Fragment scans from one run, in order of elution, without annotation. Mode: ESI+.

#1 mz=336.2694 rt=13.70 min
Dominant (above 70% of base peak): 336.270. Minor (10-30%): 335.257. Trace (below 10%): 336.074	336.177	336.299	336.322.

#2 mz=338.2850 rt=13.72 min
Dominant (above 70% of base peak): 338.285. Trace (below 10%): 256.264.

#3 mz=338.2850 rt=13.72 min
Dominant (above 70% of base peak): 256.263	321.331. Major (30-70%): 303.321. Minor (10-30%): 320.279. Trace (below 10%): 135.066	191.150	214.236	224.128	240.235	249.196	268.226	278.992	296.264	302.366.

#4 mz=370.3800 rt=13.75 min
Dominant (above 70% of base peak): 158.965. Major (30-70%): 105.974	119.949	172.096	201.053	247.958	250.881	313.670.

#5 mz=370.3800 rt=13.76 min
Dominant (above 70% of base peak): 227.070	352.170	353.233. Minor (10-30%): 123.028	151.001	244.294	246.223	277.330	300.126	310.204	328.329	338.334	355.388	361.764.

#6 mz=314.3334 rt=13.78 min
Dominant (above 70% of base peak): 313.331. Minor (10-30%): 314.286	314.334. Trace (below 10%): 313.276	313.305	314.193.

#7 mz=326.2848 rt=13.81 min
Dominant (above 70% of base peak): 326.286. Minor (10-30%): 325.274	326.343. Trace (below 10%): 325.311	326.109	326.192	326.379.

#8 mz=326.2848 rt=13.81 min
Dominant (above 70% of base peak): 308.257	309.168. Minor (10-30%): 133.133	165.157	172.172	183.153	192.248	253.291	255.308	266.277	267.209	270.202	290.221	309.769.

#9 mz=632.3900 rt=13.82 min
Dominant (above 70% of base peak): 235.064. Major (30-70%): 131.003. Minor (10-30%): 197.110	208.998	225.039	251.177	301.185	313.203	405.215	509.259. Trace (below 10%): 193.029	223.026	311.214	327.078.

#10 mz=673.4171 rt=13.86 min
Dominant (above 70% of base peak): 655.945. Major (30-70%): 387.286	460.176	507.256	549.479	613.437	614.406	615.463	664.870. Minor (10-30%): 284.260	385.254	404.088	424.164	527.316.

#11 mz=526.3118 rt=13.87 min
Dominant (above 70% of base peak): 105.070	391.207. Minor (10-30%): 287.144. Trace (below 10%): 124.098	133.087	208.026	285.131	391.165	403.208.

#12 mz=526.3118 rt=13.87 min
Dominant (above 70% of base peak): 391.161. Major (30-70%): 287.068	403.147. Minor (10-30%): 509.223. Trace (below 10%): 327.147	359.225	404.372	405.282	508.115.

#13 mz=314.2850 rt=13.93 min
Dominant (above 70% of base peak): 314.285. Major (30-70%): 313.331. Trace (below 10%): 313.278	314.015	314.101	314.161	314.193	314.333.

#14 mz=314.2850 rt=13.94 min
Dominant (above 70% of base peak): 296.300. Major (30-70%): 297.293. Minor (10-30%): 142.115	151.125	220.010	221.039	254.250	269.231	272.122	279.190	286.282. Trace (below 10%): 130.034	149.181	242.238.

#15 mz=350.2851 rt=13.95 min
Dominant (above 70% of base peak): 350.285. Minor (10-30%): 171.121. Trace (below 10%): 115.094	133.105	135.084	143.089	218.158.

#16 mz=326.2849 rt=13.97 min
Dominant (above 70% of base peak): 326.285. Minor (10-30%): 325.273. Trace (below 10%): 326.105	326.192	326.312	326.342	326.373.

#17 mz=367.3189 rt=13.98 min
Dominant (above 70% of base peak): 367.320. Trace (below 10%): 120.847	174.856	217.116	311.316	353.032.

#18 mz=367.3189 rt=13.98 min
Dominant (above 70% of base peak): 349.293. Minor (10-30%): 187.167	197.199	199.882	215.072	241.256	285.288	291.295	297.283	307.292	314.348	321.397. Trace (below 10%): 201.175	356.948.

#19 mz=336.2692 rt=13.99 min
Dominant (above 70% of base peak): 336.270. Minor (10-30%): 335.257. Trace (below 10%): 336.081	336.177	336.297	336.328	336.345.

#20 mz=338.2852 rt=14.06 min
Dominant (above 70% of base peak): 321.290. Major (30-70%): 303.237. Minor (10-30%): 256.205. Trace (below 10%): 149.042	156.072	170.139	177.142	184.069	198.167	212.219	226.118	240.255	268.266	282.209.

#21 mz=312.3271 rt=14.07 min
Dominant (above 70% of base peak): 312.271	312.327. Minor (10-30%): 312.362. Trace (below 10%): 312.083	312.178.

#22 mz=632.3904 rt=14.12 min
Dominant (above 70% of base peak): 235.043. Major (30-70%): 130.961. Minor (10-30%): 209.109	223.050	225.053	251.119	301.089	311.140	339.157	405.222	509.316	614.376. Trace (below 10%): 197.010	255.207.

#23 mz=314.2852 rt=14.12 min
Dominant (above 70% of base peak): 296.145	297.263. Minor (10-30%): 141.981	205.233	206.101	231.106	232.176	240.252	254.257	255.257	269.290	270.908	279.168	281.173.

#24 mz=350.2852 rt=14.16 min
Dominant (above 70% of base peak): 350.286. Minor (10-30%): 171.121. Trace (below 10%): 133.105	135.085	143.090	218.158.

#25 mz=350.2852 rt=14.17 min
Dominant (above 70% of base peak): 171.107	218.165. Minor (10-30%): 144.179. Trace (below 10%): 224.262	280.269	290.132	294.334	308.332	332.310	333.303.

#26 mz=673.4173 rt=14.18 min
Dominant (above 70% of base peak): 614.706	655.750. Major (30-70%): 389.275	536.977	542.286	556.384	573.854	615.533	656.466. Minor (10-30%): 185.053	315.218	474.398	509.500	570.686.

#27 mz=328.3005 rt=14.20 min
Dominant (above 70% of base peak): 328.301. Major (30-70%): 327.289. Minor (10-30%): 328.207. Trace (below 10%): 327.379	328.083	328.115	328.176	328.376.

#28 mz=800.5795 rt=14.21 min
Dominant (above 70% of base peak): 478.421	782.488	790.234. Major (30-70%): 184.170	227.186	372.835	580.524	699.564	715.429	741.675	749.589	765.239	783.484. Minor (10-30%): 714.729.

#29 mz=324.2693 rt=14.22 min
Dominant (above 70% of base peak): 324.270. Minor (10-30%): 323.258. Trace (below 10%): 324.005	324.089	324.177	324.326.

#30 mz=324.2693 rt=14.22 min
Dominant (above 70% of base peak): 282.223	306.335	307.258. Major (30-70%): 264.278	279.317. Minor (10-30%): 125.003	171.156	181.051	218.061	265.259	288.301	289.016. Trace (below 10%): 156.106	238.010.

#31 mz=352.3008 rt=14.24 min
Dominant (above 70% of base peak): 352.301. Trace (below 10%): 171.121	270.281.

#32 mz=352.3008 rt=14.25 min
Dominant (above 70% of base peak): 270.245. Minor (10-30%): 171.107	220.169	335.368. Trace (below 10%): 143.083	173.186	204.978	212.250	218.071	264.273	310.212	311.244	324.365	334.303.

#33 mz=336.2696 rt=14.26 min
Dominant (above 70% of base peak): 336.270. Minor (10-30%): 335.257. Trace (below 10%): 336.081	336.177	336.301.

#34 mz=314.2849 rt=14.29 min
Dominant (above 70% of base peak): 297.191. Major (30-70%): 296.112. Minor (10-30%): 123.124	142.181	257.073	258.155	272.295	278.261. Trace (below 10%): 180.213	182.134	205.255	254.183	271.342	304.003.

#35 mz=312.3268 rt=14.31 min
Dominant (above 70% of base peak): 312.327. Major (30-70%): 312.271. Trace (below 10%): 312.083	312.179	312.361.

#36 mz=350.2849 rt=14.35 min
Dominant (above 70% of base peak): 350.286. Minor (10-30%): 171.121. Trace (below 10%): 115.094	133.105	135.084	143.089	218.158.

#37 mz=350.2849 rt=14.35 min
Dominant (above 70% of base peak): 171.023	218.088. Minor (10-30%): 332.293. Trace (below 10%): 115.114	117.048	143.030	144.088	159.089	189.117	247.193	294.280	309.210	315.224	333.319.

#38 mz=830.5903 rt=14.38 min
Dominant (above 70% of base peak): 255.152	283.294	645.524. Major (30-70%): 184.042	570.412	743.343	812.919. Minor (10-30%): 227.120	355.705	505.095	569.543	571.365	716.284	744.021.

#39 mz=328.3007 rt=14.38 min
Dominant (above 70% of base peak): 328.301. Major (30-70%): 327.289. Minor (10-30%): 328.207. Trace (below 10%): 327.378	328.084	328.118	328.177	328.242	328.268.

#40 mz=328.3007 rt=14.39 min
Dominant (above 70% of base peak): 310.351	311.226. Major (30-70%): 117.029	244.077. Minor (10-30%): 75.013	120.129	124.148	157.086	175.113	204.054	216.256	252.167	269.090	269.992.

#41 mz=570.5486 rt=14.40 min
Dominant (above 70% of base peak): 272.312. Major (30-70%): 225.168. Minor (10-30%): 254.308	328.378	371.238. Trace (below 10%): 121.149	135.127	149.173	151.169	153.117	163.156	310.332	514.628	553.494.

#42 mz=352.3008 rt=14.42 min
Dominant (above 70% of base peak): 352.301. Trace (below 10%): 171.119	173.117	270.280.

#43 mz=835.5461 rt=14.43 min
Dominant (above 70% of base peak): 266.005. Minor (10-30%): 168.028	570.549. Trace (below 10%): 120.966	225.222	272.297	592.531.

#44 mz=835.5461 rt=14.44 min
Dominant (above 70% of base peak): 265.909. Major (30-70%): 570.526. Minor (10-30%): 690.493	737.597. Trace (below 10%): 592.652.

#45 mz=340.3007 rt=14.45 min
Dominant (above 70% of base peak): 340.301. Trace (below 10%): 95.086	304.308	305.312	322.320	323.322.

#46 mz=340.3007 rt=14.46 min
Dominant (above 70% of base peak): 322.316. Major (30-70%): 304.311	323.311. Minor (10-30%): 305.343. Trace (below 10%): 128.153	135.152	137.119	199.162	227.270	241.219	255.235	265.333	269.286	303.239.

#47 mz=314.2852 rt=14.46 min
Dominant (above 70% of base peak): 314.286. Minor (10-30%): 314.193. Trace (below 10%): 313.273	313.331	313.366	314.016	314.100	314.161	314.311.

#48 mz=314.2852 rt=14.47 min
Dominant (above 70% of base peak): 296.257	297.243. Minor (10-30%): 92.100	123.146	137.173	174.141	240.179	248.220	272.964	286.248. Trace (below 10%): 121.141	182.045	187.095	206.125.

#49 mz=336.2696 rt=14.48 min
Dominant (above 70% of base peak): 336.270. Trace (below 10%): 294.222.

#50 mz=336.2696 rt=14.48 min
Dominant (above 70% of base peak): 318.311	319.077. Major (30-70%): 280.119	294.039	294.760	301.228. Minor (10-30%): 158.117	179.094	190.114	213.164	224.163	277.145	293.159	325.008.

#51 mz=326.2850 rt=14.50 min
Dominant (above 70% of base peak): 309.064. Major (30-70%): 281.210	284.256	308.214. Minor (10-30%): 87.087	182.945	196.167	200.221	229.180	232.174	242.234	288.310	290.240	301.277.

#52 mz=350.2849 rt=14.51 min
Dominant (above 70% of base peak): 350.285. Minor (10-30%): 171.121. Trace (below 10%): 115.094	133.104	135.084	143.089	218.158.

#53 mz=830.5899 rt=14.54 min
Dominant (above 70% of base peak): 255.290. Major (30-70%): 311.281	528.325	548.185	645.647	743.582. Minor (10-30%): 463.987	663.960	769.045	777.735	778.554	800.270	812.822	825.588.

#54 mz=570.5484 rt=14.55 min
Dominant (above 70% of base peak): 272.267. Major (30-70%): 225.131. Minor (10-30%): 254.256	328.346	496.560. Trace (below 10%): 121.047	123.051	135.074	137.149	149.073	151.091	207.120	271.314	371.265.

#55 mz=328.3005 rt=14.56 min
Dominant (above 70% of base peak): 328.301. Minor (10-30%): 327.289	328.208. Trace (below 10%): 327.347	327.384	328.084	328.115	328.176.

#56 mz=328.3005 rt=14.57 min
Dominant (above 70% of base peak): 311.168. Major (30-70%): 268.284	293.059	310.320. Minor (10-30%): 75.032	117.092	253.146	270.190	272.275	282.333	284.317	292.278	326.265. Trace (below 10%): 283.246.

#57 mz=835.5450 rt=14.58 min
Dominant (above 70% of base peak): 266.005. Minor (10-30%): 168.027	570.549. Trace (below 10%): 120.966	225.222	272.297	592.531.

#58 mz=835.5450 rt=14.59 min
Dominant (above 70% of base peak): 265.933. Major (30-70%): 570.588. Minor (10-30%): 690.472	737.608. Trace (below 10%): 546.233	592.578.

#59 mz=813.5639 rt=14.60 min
Dominant (above 70% of base peak): 701.704. Major (30-70%): 570.640	795.659. Minor (10-30%): 529.141	571.375	572.566	628.756	668.601	672.574	753.849	754.512	755.555	783.347	804.040.

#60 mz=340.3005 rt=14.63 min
Dominant (above 70% of base peak): 340.301. Minor (10-30%): 339.289. Trace (below 10%): 339.202	339.342	340.117	340.207	340.240	340.270	340.360	340.398.

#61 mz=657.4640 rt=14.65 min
Dominant (above 70% of base peak): 639.446	640.362. Major (30-70%): 462.491	491.209	551.280	575.107. Minor (10-30%): 312.231	354.241	411.427	422.221	429.157	475.016	487.294	599.383.

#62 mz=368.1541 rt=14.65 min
Dominant (above 70% of base peak): 199.967.

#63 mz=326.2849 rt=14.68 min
Dominant (above 70% of base peak): 309.261. Major (30-70%): 284.327	308.257. Minor (10-30%): 165.214	183.154	207.248	232.002	265.270	266.334	268.295	280.319. Trace (below 10%): 57.089	195.192	228.221.

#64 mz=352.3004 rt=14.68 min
Dominant (above 70% of base peak): 352.301. Minor (10-30%): 351.289. Trace (below 10%): 352.214	352.336	352.348	352.355	352.384.

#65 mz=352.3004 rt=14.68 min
Dominant (above 70% of base peak): 334.311	335.411. Major (30-70%): 218.254	270.326. Minor (10-30%): 143.985	200.221	219.166	242.085	256.296	292.313	307.274	343.211. Trace (below 10%): 238.258	295.062.

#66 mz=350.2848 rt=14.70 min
Dominant (above 70% of base peak): 350.285. Minor (10-30%): 171.121. Trace (below 10%): 115.094	133.105	135.084	143.090	218.158.

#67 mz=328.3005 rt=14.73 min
Dominant (above 70% of base peak): 328.301. Minor (10-30%): 327.289	328.207. Trace (below 10%): 327.341	327.382	328.088	328.114	328.176	328.331	328.350	328.375.

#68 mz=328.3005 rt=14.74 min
Dominant (above 70% of base peak): 251.159	311.222. Major (30-70%): 286.181. Minor (10-30%): 72.072	117.119	127.074	134.128	171.070	174.113	243.270	252.174	274.218	293.270	297.305.

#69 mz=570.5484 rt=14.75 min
Dominant (above 70% of base peak): 272.276. Major (30-70%): 225.179	371.260. Minor (10-30%): 135.133	328.337	496.706	570.545. Trace (below 10%): 121.098	123.123	137.145	151.150	207.253	552.915	553.608.

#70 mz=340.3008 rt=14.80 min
Dominant (above 70% of base peak): 340.301. Minor (10-30%): 339.289. Trace (below 10%): 339.194	339.343	340.114	340.207	340.332	340.353	340.382	340.397.

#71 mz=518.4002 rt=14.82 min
Dominant (above 70% of base peak): 351.302	500.521. Major (30-70%): 501.462. Minor (10-30%): 280.254	349.262	350.378	352.391	354.128	415.432	431.364	435.178	448.117	461.006	476.731.

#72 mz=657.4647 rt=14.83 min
Dominant (above 70% of base peak): 621.475	645.262. Major (30-70%): 446.302	522.263	533.482	559.947	575.459	639.455	640.395. Minor (10-30%): 147.138	187.053	417.220	599.472	615.464.

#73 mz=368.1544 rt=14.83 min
Dominant (above 70% of base peak): 199.967.

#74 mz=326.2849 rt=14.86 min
Dominant (above 70% of base peak): 326.286. Minor (10-30%): 326.342. Trace (below 10%): 325.274	326.101	326.192	326.379.

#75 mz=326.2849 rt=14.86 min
Dominant (above 70% of base peak): 308.358	309.295. Major (30-70%): 183.110	291.166. Minor (10-30%): 191.031	213.272	263.249	267.214	298.267. Trace (below 10%): 137.137	186.147	231.262	270.149	321.200.

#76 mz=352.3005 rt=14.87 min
Dominant (above 70% of base peak): 352.301. Minor (10-30%): 351.289. Trace (below 10%): 352.108	352.214	352.335	352.355	352.379.

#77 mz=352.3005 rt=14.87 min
Dominant (above 70% of base peak): 173.145	334.259	335.279. Major (30-70%): 171.146	172.200	220.254	292.218. Minor (10-30%): 165.053	218.265	219.128	270.324	282.298	293.222	324.245.

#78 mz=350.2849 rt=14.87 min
Dominant (above 70% of base peak): 350.286. Minor (10-30%): 171.121. Trace (below 10%): 115.094	133.105	143.090	218.158.

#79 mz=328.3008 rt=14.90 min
Dominant (above 70% of base peak): 328.301. Minor (10-30%): 327.289	328.206. Trace (below 10%): 327.345	327.382	328.081	328.112	328.176	328.330	328.370.

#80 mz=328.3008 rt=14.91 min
Dominant (above 70% of base peak): 310.140	311.244. Minor (10-30%): 146.081	197.254	207.921	217.131	222.175	251.104	270.102	272.115	282.217	286.247	293.282	300.238.

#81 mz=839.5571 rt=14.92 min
Dominant (above 70% of base peak): 703.401	801.551. Major (30-70%): 401.413	538.453	654.765	724.608	779.581	780.514	807.649. Minor (10-30%): 535.264	680.600	694.610	792.508	795.391.

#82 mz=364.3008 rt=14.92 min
Dominant (above 70% of base peak): 364.301. Trace (below 10%): 282.279.

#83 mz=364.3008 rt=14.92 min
Dominant (above 70% of base peak): 272.340	290.335. Major (30-70%): 271.259	346.415	347.303. Minor (10-30%): 99.082	149.077	150.028	265.315	266.187	280.223	282.309	306.155	345.385.

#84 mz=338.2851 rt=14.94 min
Dominant (above 70% of base peak): 338.286. Trace (below 10%): 142.124	256.265	303.306	321.316.

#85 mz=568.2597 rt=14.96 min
Dominant (above 70% of base peak): 295.192. Minor (10-30%): 243.283	261.244	277.212	307.250	401.291	550.433. Trace (below 10%): 177.195	245.247	263.286	267.280	305.256	339.243	367.299.

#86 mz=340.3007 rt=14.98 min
Dominant (above 70% of base peak): 340.301. Minor (10-30%): 339.289. Trace (below 10%): 339.201	339.342	340.208	340.361	340.383	340.398.

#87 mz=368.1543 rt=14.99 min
Dominant (above 70% of base peak): 199.967. Trace (below 10%): 285.300.

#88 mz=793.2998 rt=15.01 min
Dominant (above 70% of base peak): 568.267. Minor (10-30%): 184.029	676.599	730.611. Trace (below 10%): 470.238	506.415	626.353	661.453	675.595	716.396	735.544	758.100	775.598	776.630.

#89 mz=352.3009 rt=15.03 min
Dominant (above 70% of base peak): 334.366. Major (30-70%): 171.102	173.156	218.169	220.204	335.357. Minor (10-30%): 159.005	223.027	289.275	308.160	309.287	311.218	316.264	336.209.

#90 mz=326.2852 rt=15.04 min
Dominant (above 70% of base peak): 308.381	309.277. Major (30-70%): 183.134. Minor (10-30%): 111.127	125.089	214.178	221.202	223.271	227.176	252.245	263.041	266.333	291.132	298.202.

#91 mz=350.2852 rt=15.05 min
Dominant (above 70% of base peak): 350.285. Minor (10-30%): 171.121. Trace (below 10%): 115.094	135.083	143.089	218.158.

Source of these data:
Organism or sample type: Homo sapiens
Acquired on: LTQ Orbitrap Velos
Preparation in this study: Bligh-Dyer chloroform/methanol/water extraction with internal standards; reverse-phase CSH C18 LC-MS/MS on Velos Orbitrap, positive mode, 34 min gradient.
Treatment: mock infection
Material: cells
Strain: HEK293T-ACE2
Project: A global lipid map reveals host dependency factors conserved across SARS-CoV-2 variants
